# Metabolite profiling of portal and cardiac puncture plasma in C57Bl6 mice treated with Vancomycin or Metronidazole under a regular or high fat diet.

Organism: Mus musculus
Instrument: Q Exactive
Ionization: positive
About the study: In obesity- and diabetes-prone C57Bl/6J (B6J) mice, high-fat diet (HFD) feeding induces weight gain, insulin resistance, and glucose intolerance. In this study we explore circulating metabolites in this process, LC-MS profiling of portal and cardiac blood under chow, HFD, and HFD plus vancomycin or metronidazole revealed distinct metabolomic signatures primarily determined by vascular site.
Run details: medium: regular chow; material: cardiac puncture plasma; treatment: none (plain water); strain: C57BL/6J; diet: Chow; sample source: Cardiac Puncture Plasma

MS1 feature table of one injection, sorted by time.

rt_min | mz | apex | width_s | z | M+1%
7.79 | 154.097 | 4.8e5 | 3 | - | -
7.79 | 564.302 | 3.0e5 | 3 | - | -
7.79 | 532.334 | 3.0e5 | 3 | - | -
7.79 | 151.096 | 2.1e5 | 5 | - | -
7.79 | 580.275 | 8.8e5 | 3 | 1 | 37
7.79 | 150.112 | 3.7e5 | 3 | - | -
7.79 | 282.118 | 2.0e5 | 3 | - | -
7.80 | 626.278 | 6.9e5 | 3 | 1 | 26
7.80 | 181.960 | 4.6e5 | 3 | - | -
7.80 | 610.304 | 2.9e5 | 4 | - | -
7.80 | 502.329 | 2.1e5 | 2 | - | -
7.81 | 482.321 | 2.5e5 | 3 | - | -
7.81 | 128.106 | 2.3e5 | 3 | - | -
7.81 | 134.080 | 2.3e5 | 3 | - | -
7.82 | 246.168 | 1.6e6 | 4 | 1 | 17
7.82 | 86.096 | 1.1e6 | 7 | - | -
7.82 | 130.082 | 3.3e5 | 5 | - | -
7.82 | 100.075 | 2.0e5 | 7 | - | -
7.82 | 165.987 | 7.1e5 | 4 | - | -
7.83 | 560.289 | 1.0e6 | 3 | 1 | 34
7.83 | 150.013 | 4.5e5 | 5 | - | -
7.83 | 510.390 | 4.3e5 | 4 | - | -
7.83 | 88.039 | 5.5e5 | 3 | - | -
7.83 | 465.784 | 2.7e5 | 1 | - | -
7.84 | 523.345 | 8.2e5 | 2 | - | -
7.84 | 536.292 | 1.4e6 | 6 | 1 | 31
7.84 | 508.337 | 8.5e5 | 5 | 1 | 34
7.84 | 502.327 | 2.4e5 | 1 | - | -
7.85 | 778.481 | 2.6e5 | 2 | - | -
7.85 | 128.070 | 2.4e5 | 1 | - | -
7.85 | 124.333 | 2.1e5 | 3 | - | -
7.86 | 124.082 | 8.6e5 | 5 | - | -
7.86 | 465.283 | 3.5e5 | 6 | - | -
7.86 | 541.366 | 1.8e5 | 3 | - | -
7.87 | 478.325 | 4.2e5 | 5 | - | -
7.87 | 116.106 | 3.6e5 | 4 | - | -
7.87 | 479.330 | 3.0e5 | 3 | - | -
7.87 | 777.980 | 2.9e5 | 1 | - | -
7.87 | 167.153 | 2.5e5 | 19 | - | -
7.87 | 586.305 | 6.3e5 | 7 | - | -
7.87 | 602.279 | 5.1e5 | 9 | - | -
7.87 | 245.148 | 2.5e5 | 4 | - | -
7.87 | 599.434 | 2.4e5 | 4 | - | -
7.88 | 540.362 | 5.8e5 | 4 | - | -
7.88 | 765.980 | 2.3e5 | 2 | 2 | 100
7.88 | 540.303 | 2.1e5 | 5 | - | -
7.89 | 120.101 | 1.4e6 | 3 | 1 | 7
7.89 | 508.373 | 8.6e5 | 4 | 1 | 27
7.89 | 580.240 | 2.5e5 | 3 | 1 | 40
7.89 | 207.206 | 1.9e5 | 2 | - | -
7.90 | 90.976 | 4.2e5 | 5 | - | -
7.90 | 556.276 | 2.4e5 | 6 | 1 | 38
7.90 | 587.309 | 2.0e5 | 6 | - | -
7.91 | 84.911 | 7.3e5 | 2 | - | -
7.92 | 86.908 | 3.1e5 | 5 | - | -
7.92 | 100.075 | 2.1e5 | 21 | - | -
7.92 | 244.153 | 1.7e5 | 3 | 1 | 12
7.92 | 84.911 | 7.4e5 | 1 | - | -
7.93 | 520.278 | 8.7e5 | 3 | 1 | 26
7.93 | 584.289 | 2.5e5 | 3 | 1 | 33
7.93 | 697.332 | 2.3e5 | 4 | 1 | 30
7.93 | 421.256 | 1.8e5 | 4 | 2 | 55
7.94 | 629.346 | 9.1e5 | 4 | 1 | 31
7.94 | 504.303 | 8.8e5 | 3 | 1 | 25
7.94 | 627.330 | 4.8e5 | 2 | 1 | 33
7.94 | 522.353 | 4.8e5 | 6 | - | -
7.94 | 645.320 | 2.7e5 | 3 | 1 | 33
7.94 | 562.323 | 2.0e5 | 6 | 1 | 34
7.95 | 149.992 | 2.0e6 | 4 | 1 | 4
7.95 | 165.966 | 9.1e5 | 3 | - | -
7.95 | 329.007 | 5.7e5 | 3 | - | -
7.95 | 653.346 | 3.3e5 | 4 | 1 | 32
7.95 | 578.133 | 3.2e5 | 3 | 1 | 22
7.95 | 492.306 | 3.1e5 | 4 | 1 | 30
7.95 | 535.092 | 2.5e5 | 3 | - | -
7.95 | 689.160 | 2.4e5 | 3 | 1 | 27
7.95 | 615.331 | 1.8e5 | 3 | 1 | 34
7.95 | 356.075 | 2.0e6 | 3 | 1 | 10
7.95 | 372.049 | 8.0e5 | 3 | 1 | 13
7.95 | 646.119 | 2.6e5 | 3 | - | -
7.95 | 91.051 | 1.9e5 | 3 | - | -
7.96 | 313.033 | 7.9e5 | 3 | - | -
7.96 | 505.343 | 4.2e5 | 3 | 1 | 15
7.96 | 261.020 | 3.6e5 | 3 | - | -
7.96 | 467.105 | 3.1e5 | 3 | 1 | 18
7.96 | 758.562 | 2.7e5 | 8 | 1 | 53
7.96 | 245.047 | 8.5e5 | 3 | 1 | 6
7.96 | 615.367 | 4.9e5 | 3 | 1 | 25
7.96 | 120.101 | 1.3e6 | 1 | - | -
7.97 | 348.068 | 1.9e6 | 6 | 1 | 15
7.97 | 504.339 | 1.7e6 | 3 | - | -
7.97 | 202.118 | 1.5e6 | 7 | 1 | 10
7.97 | 520.314 | 9.1e5 | 3 | 1 | 30
7.97 | 135.021 | 2.1e5 | 4 | - | -
7.97 | 546.350 | 2.8e5 | 5 | - | -
7.98 | 490.287 | 1.8e6 | 3 | 1 | 25
7.98 | 601.316 | 4.3e5 | 3 | 1 | 26
7.98 | 506.261 | 1.2e6 | 3 | 1 | 24
7.98 | 512.332 | 1.0e6 | 4 | 1 | 28
7.98 | 534.313 | 5.8e5 | 3 | 1 | 26
